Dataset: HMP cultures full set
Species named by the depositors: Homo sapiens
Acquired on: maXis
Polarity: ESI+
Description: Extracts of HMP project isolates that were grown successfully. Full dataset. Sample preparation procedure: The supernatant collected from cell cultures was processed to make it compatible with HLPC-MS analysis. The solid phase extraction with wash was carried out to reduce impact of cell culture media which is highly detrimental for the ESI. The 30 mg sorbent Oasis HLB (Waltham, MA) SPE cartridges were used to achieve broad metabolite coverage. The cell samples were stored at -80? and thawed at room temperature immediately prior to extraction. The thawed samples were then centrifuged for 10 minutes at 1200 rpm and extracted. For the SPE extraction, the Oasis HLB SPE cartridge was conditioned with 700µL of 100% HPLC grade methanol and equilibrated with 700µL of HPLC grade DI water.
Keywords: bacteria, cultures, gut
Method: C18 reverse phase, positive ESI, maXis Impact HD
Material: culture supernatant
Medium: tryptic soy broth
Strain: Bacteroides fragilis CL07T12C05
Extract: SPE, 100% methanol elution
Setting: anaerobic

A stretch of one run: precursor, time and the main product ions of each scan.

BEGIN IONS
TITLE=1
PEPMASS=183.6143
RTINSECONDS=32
83.061 4
86.097 6
93.046 5
95.062 8
110.073 100
111.075 7
112.083 9
116.073 19
138.070 12
155.096 9
178.137 40
179.139 5
181.113 10
END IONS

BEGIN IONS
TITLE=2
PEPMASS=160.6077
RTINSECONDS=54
93.039 6
99.044 4
110.069 9
111.070 4
112.083 5
115.051 8
117.053 5
118.063 9
129.970 7
138.949 4
143.072 17
144.082 100
145.084 8
155.098 7
END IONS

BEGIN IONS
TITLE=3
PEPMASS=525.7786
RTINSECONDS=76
110.071 38
116.070 10
155.093 25
207.127 6
213.124 100
214.126 12
235.119 14
266.126 15
345.168 6
363.179 20
405.726 9
419.719 19
420.221 12
525.779 10
END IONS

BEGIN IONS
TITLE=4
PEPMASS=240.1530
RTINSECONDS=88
86.097 100
93.041 5
96.083 6
101.970 5
108.084 4
110.071 47
112.091 5
138.066 6
156.080 5
166.059 40
206.166 4
223.165 6
234.124 7
235.119 13
END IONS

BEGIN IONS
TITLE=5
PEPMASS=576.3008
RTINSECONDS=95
101.071 9
110.072 37
155.092 27
217.118 41
235.120 22
249.098 11
266.125 32
314.171 100
315.173 18
363.178 14
419.718 25
420.220 14
468.246 15
576.299 41
END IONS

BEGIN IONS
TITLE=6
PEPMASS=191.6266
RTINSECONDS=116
83.060 4
86.097 66
87.100 4
91.052 3
93.046 8
110.071 100
111.075 6
138.063 4
156.076 7
166.061 3
178.132 4
END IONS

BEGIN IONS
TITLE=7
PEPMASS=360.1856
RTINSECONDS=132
84.042 5
86.094 15
110.069 6
116.068 17
120.078 39
129.100 5
213.119 100
214.122 8
215.133 6
217.130 52
218.134 5
245.123 52
246.127 5
360.185 22
END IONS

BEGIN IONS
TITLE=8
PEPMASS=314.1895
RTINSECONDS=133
84.076 4
86.092 19
98.091 10
112.106 27
120.073 4
141.130 6
155.109 32
169.124 20
197.118 30
198.122 4
201.112 100
202.115 12
314.190 18
END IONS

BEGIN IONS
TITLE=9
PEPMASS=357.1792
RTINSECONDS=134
84.036 63
84.073 43
86.088 100
102.045 27
115.076 24
129.090 99
130.037 29
148.046 75
213.103 35
217.113 20
226.097 73
245.105 21
261.120 18
339.172 31
END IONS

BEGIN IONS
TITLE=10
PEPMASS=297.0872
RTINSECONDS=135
86.085 6
104.038 100
105.041 5
120.064 22
129.085 3
166.064 23
232.066 4
249.090 11
297.087 7
END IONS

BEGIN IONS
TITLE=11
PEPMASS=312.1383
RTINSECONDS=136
83.045 8
84.065 13
86.082 11
110.052 9
120.060 16
122.075 16
129.080 11
139.099 100
140.102 7
167.090 60
168.091 6
195.079 83
196.082 10
284.149 13
END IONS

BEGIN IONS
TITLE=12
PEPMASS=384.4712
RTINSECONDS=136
84.029 26
86.081 58
101.053 30
110.052 100
127.065 48
155.057 69
217.081 40
240.129 22
259.091 20
266.078 29
268.120 35
296.111 23
315.097 40
363.117 83
END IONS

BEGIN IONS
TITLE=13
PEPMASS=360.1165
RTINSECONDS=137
86.078 13
110.048 5
116.046 25
120.055 58
127.060 4
213.079 100
214.083 9
217.088 77
218.090 10
244.115 5
245.077 68
246.079 8
263.084 9
360.117 23
END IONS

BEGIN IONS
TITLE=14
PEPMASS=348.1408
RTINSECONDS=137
84.063 14
86.078 93
110.048 22
116.045 15
120.054 9
127.059 15
143.089 9
155.049 17
169.097 9
171.078 13
173.055 9
244.115 23
263.106 100
329.124 8
END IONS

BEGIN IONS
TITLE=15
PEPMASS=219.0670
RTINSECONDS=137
86.077 6
103.033 4
110.048 6
113.012 5
120.055 100
121.057 7
128.031 8
131.020 3
146.063 11
174.055 5
191.077 17
219.067 41
END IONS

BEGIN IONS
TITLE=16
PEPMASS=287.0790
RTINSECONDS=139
86.071 13
110.039 15
112.054 14
116.037 100
120.046 14
127.050 10
142.057 35
155.037 7
156.050 7
169.059 9
186.082 16
197.045 10
214.069 69
215.070 9
END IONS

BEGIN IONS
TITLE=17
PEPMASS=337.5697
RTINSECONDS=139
84.017 8
130.008 19
136.031 12
143.071 71
144.074 5
147.028 20
171.058 16
227.030 10
233.052 20
244.050 100
245.052 9
261.038 14
268.078 3
END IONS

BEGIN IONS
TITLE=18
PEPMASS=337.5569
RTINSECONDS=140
84.014 12
86.065 13
120.037 17
130.002 18
136.026 11
143.065 82
147.023 20
159.034 11
171.051 20
229.073 23
233.043 19
244.041 100
261.029 18
272.036 19
END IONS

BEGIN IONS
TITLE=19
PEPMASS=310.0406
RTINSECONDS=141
84.010 10
84.047 18
104.011 96
120.032 19
129.050 13
129.998 13
147.054 15
217.046 19
244.068 100
245.032 16
245.068 13
251.020 16
279.004 20
286.051 10
END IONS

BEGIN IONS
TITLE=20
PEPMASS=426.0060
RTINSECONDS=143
116.017 81
118.994 7
120.025 89
121.028 8
136.013 97
137.015 8
139.059 28
167.041 12
195.023 43
215.039 8
279.005 14
283.014 100
284.016 15
310.996 23
END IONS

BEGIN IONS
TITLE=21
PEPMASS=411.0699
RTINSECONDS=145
112.061 5
139.058 14
153.031 27
167.040 9
169.055 19
181.014 7
195.022 18
197.038 31
215.040 100
216.042 8
298.038 53
299.039 6
365.084 5
411.070 29
END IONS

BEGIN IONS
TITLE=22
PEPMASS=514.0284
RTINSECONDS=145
116.017 15
120.025 6
127.028 4
155.010 8
173.012 27
217.033 10
245.015 7
270.020 100
271.022 14
399.019 4
417.020 6
514.028 17
END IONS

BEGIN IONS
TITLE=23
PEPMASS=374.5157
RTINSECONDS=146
84.006 15
86.056 19
104.006 13
116.017 15
120.025 24
129.043 13
147.045 16
167.004 68
185.007 37
217.033 18
232.988 37
244.053 100
245.038 13
245.051 13
END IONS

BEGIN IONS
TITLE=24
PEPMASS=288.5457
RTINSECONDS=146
86.056 30
95.015 3
110.020 100
111.023 6
116.016 75
117.019 4
138.002 4
161.034 4
178.051 25
223.052 41
224.055 5
251.034 42
252.037 5
END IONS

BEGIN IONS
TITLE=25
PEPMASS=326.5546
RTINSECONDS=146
84.005 7
86.056 33
129.990 15
147.008 25
169.056 24
185.079 45
186.082 5
191.059 6
197.037 15
213.062 20
226.998 15
244.017 100
245.019 12
310.069 15
END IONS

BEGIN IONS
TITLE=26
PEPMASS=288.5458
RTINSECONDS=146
83.023 5
86.056 25
95.016 4
110.020 100
111.023 6
116.017 69
117.019 5
138.003 4
178.052 27
223.053 39
224.055 4
251.034 42
252.038 6
END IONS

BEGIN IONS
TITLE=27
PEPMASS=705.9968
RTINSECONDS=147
198.032 4
206.005 4
215.999 7
216.983 6
226.014 12
234.001 5
251.005 9
278.987 3
313.990 4
331.009 18
375.995 3
428.016 100
429.019 20
705.996 21
END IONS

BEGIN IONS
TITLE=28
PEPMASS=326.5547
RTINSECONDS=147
84.005 8
86.056 35
129.990 17
147.008 25
169.056 25
185.079 45
186.082 4
191.059 5
197.038 16
213.062 21
226.998 16
244.016 100
245.019 9
310.070 16
END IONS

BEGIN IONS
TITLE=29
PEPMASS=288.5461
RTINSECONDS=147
83.022 3
86.056 26
95.016 3
110.020 100
111.022 4
116.017 76
117.019 3
138.002 3
161.035 5
178.052 23
223.053 40
224.055 5
251.034 47
252.038 7
END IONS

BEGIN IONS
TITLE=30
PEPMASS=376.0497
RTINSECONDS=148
84.042 4
86.056 29
116.017 79
117.019 3
120.025 100
121.028 8
229.050 7
233.057 70
234.060 9
261.039 26
262.042 3
315.025 10
END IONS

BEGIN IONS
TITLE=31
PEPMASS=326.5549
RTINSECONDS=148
86.056 76
120.009 19
128.048 60
147.008 17
169.055 33
185.080 52
197.038 16
200.047 19
213.025 18
213.062 21
217.020 22
226.998 18
244.017 100
310.069 16
END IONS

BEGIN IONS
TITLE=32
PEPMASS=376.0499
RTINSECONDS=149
84.042 6
86.057 40
116.017 93
117.019 4
120.025 100
121.028 10
229.050 8
233.058 86
234.060 11
244.052 3
261.040 38
262.043 4
263.018 6
315.027 10
END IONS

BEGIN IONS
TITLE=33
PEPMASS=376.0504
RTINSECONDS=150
84.042 6
86.057 55
116.017 100
120.025 91
121.028 6
167.004 9
212.006 17
229.050 19
233.058 90
234.060 12
244.054 7
261.039 37
263.020 10
315.026 9
END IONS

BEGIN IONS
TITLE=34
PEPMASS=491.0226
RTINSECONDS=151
116.017 13
120.025 35
183.029 10
199.017 12
213.026 100
217.034 16
226.999 15
229.013 19
229.050 21
245.015 23
263.019 10
344.024 52
373.999 15
491.024 63
END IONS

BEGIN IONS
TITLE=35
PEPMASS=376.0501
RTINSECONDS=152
120.025 28
217.034 20
229.050 100
230.052 12
245.016 19
376.050 33
END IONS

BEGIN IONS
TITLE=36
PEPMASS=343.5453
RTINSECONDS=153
86.056 38
112.036 16
116.017 38
118.031 13
120.025 14
142.033 36
156.022 10
169.030 19
183.064 16
197.015 15
214.032 30
224.995 11
229.049 100
230.053 15
END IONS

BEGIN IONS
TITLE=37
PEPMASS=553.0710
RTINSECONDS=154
86.055 5
155.044 4
200.044 13
228.025 8
229.046 29
230.048 4
325.032 5
326.052 100
327.055 16
END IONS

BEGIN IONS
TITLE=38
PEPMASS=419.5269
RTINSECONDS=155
86.055 8
120.024 8
127.026 8
155.008 25
183.062 12
212.986 12
217.030 26
230.004 100
231.007 9
245.012 16
252.014 10
337.063 36
365.045 29
399.015 14
END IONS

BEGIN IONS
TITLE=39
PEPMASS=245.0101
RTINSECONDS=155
98.012 9
103.004 2
120.022 52
121.025 4
152.992 4
153.999 32
155.001 2
172.029 7
217.028 9
245.010 100
END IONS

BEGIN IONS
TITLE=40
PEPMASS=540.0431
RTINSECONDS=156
86.054 34
120.006 15
155.042 13
173.043 25
183.059 23
200.041 63
211.041 15
215.034 100
226.008 23
228.022 19
339.995 22
427.045 56
428.049 12
453.023 19
END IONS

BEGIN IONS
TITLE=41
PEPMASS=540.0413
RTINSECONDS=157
86.054 40
120.006 23
173.043 33
183.059 25
200.041 58
201.026 17
211.039 18
215.033 100
226.007 23
228.021 18
339.992 29
427.044 76
428.049 17
453.021 25
END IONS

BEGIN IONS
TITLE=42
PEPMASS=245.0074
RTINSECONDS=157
98.010 11
118.008 2
120.021 64
121.025 5
125.007 5
126.015 5
137.004 6
148.001 3
153.999 28
155.001 3
171.012 2
172.030 4
217.038 4
245.007 100
END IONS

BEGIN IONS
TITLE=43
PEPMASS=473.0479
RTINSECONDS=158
120.022 7
217.029 16
229.044 100
230.046 11
245.010 12
376.042 7
473.047 7
END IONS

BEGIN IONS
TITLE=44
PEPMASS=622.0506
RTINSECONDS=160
116.019 13
120.028 12
136.016 33
217.039 38
229.055 7
235.041 12
245.021 54
246.023 9
263.024 21
360.034 100
361.036 22
383.062 7
507.037 10
622.050 7
END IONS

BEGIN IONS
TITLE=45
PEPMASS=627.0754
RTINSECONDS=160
120.027 11
127.030 19
155.014 34
217.038 21
229.055 60
244.024 7
245.021 15
286.051 24
360.035 10
361.037 8
383.061 100
384.063 22
530.065 8
627.075 100
END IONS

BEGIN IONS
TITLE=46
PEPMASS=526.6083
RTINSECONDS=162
86.062 11
120.033 7
127.037 19
155.020 23
229.065 100
230.068 8
302.030 8
376.074 8
399.044 4
425.042 6
442.090 6
526.607 4
END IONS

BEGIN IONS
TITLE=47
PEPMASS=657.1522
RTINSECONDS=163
171.086 10
199.070 8
263.041 31
264.044 6
360.058 100
361.060 22
395.118 3
427.096 5
459.089 17
460.093 3
657.153 13
END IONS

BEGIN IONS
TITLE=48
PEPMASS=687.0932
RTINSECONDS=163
120.038 11
173.067 20
190.030 11
213.049 54
217.006 14
218.016 63
229.075 66
331.061 47
332.060 13
359.045 15
440.097 17
587.609 15
684.132 66
685.129 100
END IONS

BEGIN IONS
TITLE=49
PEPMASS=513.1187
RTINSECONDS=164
84.016 11
86.068 8
120.041 23
126.013 8
171.093 31
195.049 13
199.079 16
217.062 22
227.028 7
245.033 100
246.038 12
342.068 15
427.130 6
455.116 15
END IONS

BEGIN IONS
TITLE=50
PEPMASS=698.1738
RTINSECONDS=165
86.071 74
120.045 55
183.093 88
211.079 46
213.058 65
217.068 51
227.031 44
229.086 100
244.055 80
245.052 44
326.112 84
695.128 74
696.119 51
698.174 86
END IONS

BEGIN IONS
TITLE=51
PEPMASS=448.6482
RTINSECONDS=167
84.022 27
86.074 30
116.039 100
120.049 59
126.022 19
171.104 48
181.085 27
199.091 39
217.077 18
227.043 33
236.005 18
237.061 46
303.066 42
342.091 27
END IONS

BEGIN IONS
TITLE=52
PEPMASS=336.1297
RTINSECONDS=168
86.076 49
98.037 11
120.052 100
121.055 8
126.025 10
132.070 33
167.078 7
171.109 33
183.087 20
195.067 14
199.097 16
217.082 8
296.127 16
314.110 6
END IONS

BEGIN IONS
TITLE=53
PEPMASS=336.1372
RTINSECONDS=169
86.077 61
120.054 100
121.057 10
126.027 9
132.073 38
167.082 8
171.112 33
183.091 30
195.070 13
199.100 16
217.088 11
245.076 8
296.134 16
314.117 8
END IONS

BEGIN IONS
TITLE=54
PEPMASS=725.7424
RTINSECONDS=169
120.054 9
140.039 9
166.061 18
169.097 19
197.086 17
223.070 13
245.060 100
246.062 11
296.133 13
525.192 9
583.195 17
624.235 25
723.226 26
724.227 12
END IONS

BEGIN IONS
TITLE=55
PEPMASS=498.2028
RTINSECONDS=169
84.028 22
86.079 34
101.051 26
116.048 100
120.057 37
171.116 52
195.074 13
199.105 62
217.091 20
226.074 13
227.059 23
245.081 14
342.114 29
455.176 25
END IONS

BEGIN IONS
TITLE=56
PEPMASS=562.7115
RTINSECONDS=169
86.079 32
118.063 29
120.057 39
171.117 82
199.068 43
199.105 58
217.091 36
227.058 44
229.111 31
245.067 100
342.113 35
344.115 83
345.115 22
455.175 31
END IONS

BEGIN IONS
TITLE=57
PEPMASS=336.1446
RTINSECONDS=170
86.080 43
98.040 12
120.057 100
126.031 17
132.076 36
167.086 11
171.115 23
183.095 22
195.076 15
197.089 14
199.106 27
279.111 11
296.142 18
314.124 15
END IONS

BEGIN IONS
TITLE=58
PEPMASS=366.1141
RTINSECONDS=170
97.011 7
129.032 4
136.038 100
137.040 4
231.083 52
232.086 5
366.115 12
END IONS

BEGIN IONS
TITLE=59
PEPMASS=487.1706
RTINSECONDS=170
86.081 63
116.050 100
117.052 7
120.059 19
229.115 14
231.073 10
259.062 3
344.140 4
372.127 8
END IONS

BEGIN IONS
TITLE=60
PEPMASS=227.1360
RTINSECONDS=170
82.051 2
86.082 43
114.070 7
120.059 2
141.076 2
143.089 2
154.130 5
155.128 2
165.093 2
171.085 2
181.046 2
182.124 20
199.147 11
227.136 100
END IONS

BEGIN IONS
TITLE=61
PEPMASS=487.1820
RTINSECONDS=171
86.083 56
116.053 100
117.056 5
120.062 13
229.120 21
231.079 8
259.068 4
344.145 3
372.136 6
END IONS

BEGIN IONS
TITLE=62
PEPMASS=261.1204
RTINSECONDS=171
86.083 20
91.039 5
103.038 5
113.017 4
114.073 6
120.062 100
121.064 5
132.061 4
188.116 15
189.117 5
216.108 9
233.129 17
234.129 6
261.120 80
END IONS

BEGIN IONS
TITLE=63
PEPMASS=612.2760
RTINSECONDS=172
120.066 34
171.128 63
174.043 48
197.101 27
199.083 26
199.119 100
217.106 37
227.074 56
229.123 26
245.085 53
287.115 30
342.137 35
344.137 98
583.247 46
END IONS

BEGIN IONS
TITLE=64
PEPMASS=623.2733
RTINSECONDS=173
156.084 4
167.065 4
212.080 22
229.130 100
230.134 12
281.118 17
309.112 12
326.174 4
395.149 14
440.203 12
447.174 3
606.247 21
607.252 6
623.272 4
END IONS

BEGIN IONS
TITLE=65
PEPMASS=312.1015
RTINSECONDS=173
129.054 6
154.048 6
156.064 17
167.053 4
168.064 6
180.060 10
181.026 4
188.051 7
194.097 15
206.061 4
265.127 6
295.078 44
296.079 5
312.100 100
END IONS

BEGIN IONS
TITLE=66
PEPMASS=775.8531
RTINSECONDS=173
120.068 20
169.115 33
197.107 28
217.111 18
227.079 26
229.129 24
245.103 18
296.165 19
342.144 20
344.145 100
345.150 22
474.223 18
624.305 40
625.309 21
END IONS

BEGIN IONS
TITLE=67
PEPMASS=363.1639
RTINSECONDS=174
85.057 5
132.037 7
149.061 24
156.088 55
233.112 100
234.115 11
261.106 6
345.155 46
346.158 8
END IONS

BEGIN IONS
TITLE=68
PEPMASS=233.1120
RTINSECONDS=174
78.028 16
85.058 31
98.063 5
102.028 11
114.026 4
131.051 8
132.038 16
149.062 57
156.087 100
157.089 12
200.090 4
214.063 5
215.092 5
233.113 55
END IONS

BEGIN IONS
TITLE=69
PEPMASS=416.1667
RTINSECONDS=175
86.091 5
116.063 22
151.114 10
154.076 5
160.040 41
161.043 6
162.081 6
178.050 45
188.033 30
206.043 30
273.117 100
274.120 15
275.157 10
301.112 13
END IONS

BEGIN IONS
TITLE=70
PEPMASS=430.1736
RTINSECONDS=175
174.046 30
202.039 7
229.140 100
230.141 11
271.090 4
299.088 20
300.088 3
382.173 4
END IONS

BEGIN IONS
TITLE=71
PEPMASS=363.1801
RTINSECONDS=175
85.061 6
132.042 9
149.067 28
156.095 44
157.098 5
233.122 100
234.126 10
261.116 5
345.170 47
346.173 7
END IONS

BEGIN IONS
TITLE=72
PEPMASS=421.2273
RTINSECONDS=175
151.117 69
152.120 6
179.111 13
207.104 100
208.106 8
215.130 72
216.134 8
END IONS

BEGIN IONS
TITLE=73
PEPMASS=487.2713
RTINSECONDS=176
105.065 9
130.060 8
132.075 45
188.136 65
189.139 9
215.130 100
216.132 13
229.123 14
245.154 25
273.149 58
274.151 8
374.192 49
375.197 12
487.270 57
END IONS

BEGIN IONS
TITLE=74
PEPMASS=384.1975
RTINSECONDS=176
84.077 6
85.060 5
86.093 10
126.087 10
142.080 6
154.079 21
207.102 5
215.130 68
216.132 6
239.129 27
267.123 100
268.129 13
338.190 6
384.201 7
END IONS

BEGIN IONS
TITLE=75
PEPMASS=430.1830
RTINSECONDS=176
86.091 7
169.124 8
174.051 32
180.095 15
202.046 7
228.092 6
229.145 100
230.144 10
271.170 4
299.094 13
299.168 8
327.159 16
395.254 4
430.178 4
END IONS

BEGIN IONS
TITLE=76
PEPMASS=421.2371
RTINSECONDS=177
86.092 3
116.067 7
120.079 8
151.120 68
152.117 3
169.130 3
179.115 8
207.109 100
208.112 11
215.135 57
216.139 8
229.149 5
307.117 3
END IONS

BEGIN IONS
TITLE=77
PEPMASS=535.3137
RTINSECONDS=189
140.071 5
180.102 62
181.104 11
182.117 25
194.118 22
196.170 12
237.196 16
265.192 51
266.194 7
293.187 100
294.188 16
321.181 31
418.235 6
535.313 10
END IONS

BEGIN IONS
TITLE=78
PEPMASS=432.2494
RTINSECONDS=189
84.080 4
86.097 4
126.091 3
127.038 5
153.100 4
154.085 11
193.133 6
195.148 3
209.163 9
251.135 5
306.218 100
307.223 16
430.280 6
432.252 24
END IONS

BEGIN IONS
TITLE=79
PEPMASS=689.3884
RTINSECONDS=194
86.096 7
136.077 9
206.082 8
229.154 31
230.156 6
245.117 7
251.105 35
263.104 7
319.167 7
326.209 100
327.210 15
336.195 23
364.189 25
365.189 6
END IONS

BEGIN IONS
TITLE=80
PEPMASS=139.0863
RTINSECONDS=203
91.053 10
97.075 11
109.075 13
111.094 11
116.973 19
121.074 32
139.085 100
END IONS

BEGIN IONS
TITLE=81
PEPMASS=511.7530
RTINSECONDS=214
121.099 9
124.993 13
201.011 12
219.018 19
261.031 12
279.039 20
280.065 20
481.087 27
491.241 24
491.740 18
500.245 100
500.749 45
501.250 20
511.753 11
END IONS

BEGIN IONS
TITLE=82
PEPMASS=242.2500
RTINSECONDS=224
120.080 31
130.092 12
133.065 9
168.065 10
181.122 32
184.047 8
185.078 8
207.999 12
209.063 10
209.108 9
214.102 8
225.122 14
236.081 8
242.249 100
END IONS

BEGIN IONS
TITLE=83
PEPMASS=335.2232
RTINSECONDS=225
83.047 7
110.079 8
117.054 9
128.033 6
154.975 10
164.991 11
167.064 6
201.130 9
251.099 8
313.103 16
323.651 6
331.131 6
333.158 9
335.220 100
END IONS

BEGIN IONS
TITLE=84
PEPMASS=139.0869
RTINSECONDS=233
95.026 15
96.056 5
98.058 12
120.063 9
120.983 8
121.075 10
122.076 12
139.085 100
END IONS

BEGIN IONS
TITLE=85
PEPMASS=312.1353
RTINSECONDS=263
116.018 14
118.923 24
136.934 100
154.940 24
171.018 21
172.954 32
199.042 22
226.128 21
235.136 45
235.969 18
275.116 59
279.010 19
284.121 51
303.114 18
END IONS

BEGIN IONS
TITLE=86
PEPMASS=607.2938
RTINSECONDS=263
136.933 2
145.059 6
169.100 2
195.003 9
253.980 3
381.066 3
391.293 5
395.286 2
413.302 4
414.305 3
435.282 25
436.288 4
453.291 7
607.298 100
END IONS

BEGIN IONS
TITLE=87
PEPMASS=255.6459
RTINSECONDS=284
86.028 6
113.985 7
130.021 6
130.064 9
153.984 7
171.014 9
182.051 8
184.068 7
208.108 7
235.132 28
244.138 100
244.781 7
245.118 7
253.146 21
END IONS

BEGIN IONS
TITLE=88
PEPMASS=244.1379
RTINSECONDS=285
120.081 61
121.082 48
139.074 47
144.033 39
147.075 50
149.033 52
157.088 40
172.110 31
185.107 26
217.130 89
225.122 35
226.180 44
235.127 100
244.138 45
END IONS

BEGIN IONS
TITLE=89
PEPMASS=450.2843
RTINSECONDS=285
116.070 16
145.059 13
163.070 18
176.995 17
181.025 14
231.028 46
280.269 15
326.265 17
337.167 15
406.766 29
413.298 19
439.240 28
441.281 17
450.285 100
END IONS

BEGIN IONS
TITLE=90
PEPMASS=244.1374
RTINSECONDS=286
93.072 35
98.066 97
113.066 50
120.079 100
126.994 26
138.995 38
154.075 96
157.087 28
202.118 28
203.138 28
211.076 42
215.148 26
225.118 24
242.285 25
END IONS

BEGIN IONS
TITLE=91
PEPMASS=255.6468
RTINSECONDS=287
98.978 6
101.063 7
109.993 12
139.990 7
149.031 22
157.030 11
175.076 6
179.016 9
193.137 6
226.130 17
235.132 32
236.140 9
244.139 100
253.142 25
END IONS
